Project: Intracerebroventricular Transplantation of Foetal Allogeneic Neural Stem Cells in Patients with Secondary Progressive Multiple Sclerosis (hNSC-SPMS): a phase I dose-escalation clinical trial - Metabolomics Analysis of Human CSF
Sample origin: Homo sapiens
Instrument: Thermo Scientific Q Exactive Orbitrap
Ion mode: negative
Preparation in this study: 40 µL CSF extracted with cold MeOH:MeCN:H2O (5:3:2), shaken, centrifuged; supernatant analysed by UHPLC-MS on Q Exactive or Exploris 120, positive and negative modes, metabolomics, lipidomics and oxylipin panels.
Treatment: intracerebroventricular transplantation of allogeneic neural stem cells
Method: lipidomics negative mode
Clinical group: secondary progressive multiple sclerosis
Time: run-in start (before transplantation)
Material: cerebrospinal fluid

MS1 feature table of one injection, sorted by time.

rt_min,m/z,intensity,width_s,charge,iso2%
2.33,655.0685,8.1e4,4,-,-
2.33,479.1084,7.0e4,6,-,-
2.33,284.9916,5.4e4,14,-,-
2.33,266.9625,4.4e4,5,-,-
2.33,431.0871,3.8e4,8,-,-
2.33,196.9935,2.6e4,4,-,-
2.33,130.0398,2.4e4,9,-,-
2.34,453.0374,1.2e5,4,-,-
2.34,244.9974,1.1e5,6,-,-
2.34,287.0446,9.3e4,5,-,-
2.34,359.0475,8.1e4,6,-,-
2.34,472.0666,8.0e4,4,-,-
2.34,283.9950,7.6e4,5,-,-
2.34,493.1244,7.3e4,5,-,-
2.34,306.9612,7.3e4,3,-,-
2.34,517.0304,6.9e4,3,-,-
2.34,223.1447,6.5e4,78,-,-
2.34,345.0321,6.5e4,5,-,-
2.34,527.0204,5.6e4,4,-,-
2.34,154.9462,4.8e4,9,-,-
2.34,473.1090,4.8e4,6,-,-
2.34,202.0291,4.4e4,8,-,-
2.34,303.0027,4.2e4,11,-,-
2.34,282.9864,4.0e4,9,-,-
2.34,477.0930,3.9e4,3,-,-
2.34,407.2651,3.8e4,5,-,-
2.34,453.0918,3.7e4,3,-,-
2.34,125.0707,2.5e4,5,-,-
2.35,437.0251,1.2e5,4,-,-
2.35,581.1037,1.1e5,4,-,-
2.35,388.2701,1.1e5,7,-,-
2.35,418.9578,8.4e4,4,-,-
2.35,305.9639,8.1e4,4,-,-
2.35,208.9756,8.0e4,7,-,-
2.35,507.1392,7.9e4,5,-,-
2.35,490.9987,7.3e4,6,1,-
2.35,491.0897,5.7e4,4,-,-
2.35,821.1175,4.9e4,2,-,-
2.35,604.0862,3.9e4,4,-,-
2.35,389.2796,3.1e4,5,-,-
2.36,257.2396,9.9e4,7,-,-
2.36,215.0092,3.6e4,10,-,-
2.36,237.0437,2.2e4,6,-,-
2.37,397.2449,4.5e4,3,-,-
2.37,203.0290,4.4e4,4,-,-
2.37,323.2203,3.6e4,2,-,-
2.37,282.9817,2.4e4,4,-,-
2.39,655.4212,6.0e4,5,-,-
2.39,284.2676,5.6e4,16,-,-
2.40,613.0760,4.9e4,9,-,-
2.40,186.1129,2.2e4,3,-,-
2.42,685.1151,7.9e4,4,-,-
2.42,377.0392,5.6e4,15,-,-
2.42,473.2827,5.5e4,10,-,-
2.42,222.9540,5.4e4,4,-,-
2.43,598.1298,1.1e5,4,-,-
2.43,243.0355,9.1e4,14,-,-
2.43,217.0388,9.0e4,8,-,-
2.43,159.9452,8.2e4,4,-,-
2.43,179.9045,7.6e4,7,-,-
2.43,358.9933,7.2e4,8,-,-
2.43,598.0813,4.9e4,8,-,-
2.43,157.0859,4.4e4,8,-,-
2.44,396.0690,1.3e5,4,-,-
2.44,135.0470,1.2e5,6,-,-
2.44,238.6776,1.1e5,5,-,-
2.44,316.0577,1.0e5,5,-,-
2.44,169.0973,5.2e4,5,-,-
2.44,137.0262,3.4e4,5,-,-
2.44,147.0552,2.0e4,6,-,-
2.45,662.0558,1.1e5,7,-,-
2.45,636.0372,1.1e5,8,-,-
2.45,638.0338,1.0e5,5,-,-
2.45,573.0898,5.3e4,9,-,-
2.45,664.0540,5.3e4,5,-,-
2.45,390.3124,3.9e4,7,-,-
2.45,277.1841,3.7e4,10,-,-
2.45,167.0897,2.9e4,11,-,-
2.46,261.0417,1.1e5,12,-,-
2.46,333.1381,9.6e4,5,-,-
2.46,554.3465,7.7e4,6,-,-
2.46,282.2516,5.1e4,5,-,-
2.46,645.0663,4.7e4,5,-,-
2.46,157.0347,2.9e4,5,-,-
2.47,285.0649,7.1e4,5,-,-
2.47,623.1251,5.8e4,11,-,-
2.47,455.0479,4.4e4,8,-,-
2.48,327.0937,5.6e4,3,-,-
2.48,448.1182,4.8e4,3,-,-
2.48,639.0330,4.6e4,5,-,-
2.48,202.0291,4.1e4,3,-,-
2.48,600.1094,4.9e4,9,-,-
2.48,433.1026,4.7e4,5,-,-
2.48,143.0701,2.7e4,2,-,-
2.49,493.0692,1.1e5,7,1,-
2.49,130.0396,3.0e4,5,-,-
2.49,138.0548,2.9e4,2,-,-
2.50,525.0407,5.4e4,2,-,-
2.50,683.0926,5.3e4,6,-,-
2.51,525.0596,1.2e5,5,-,-
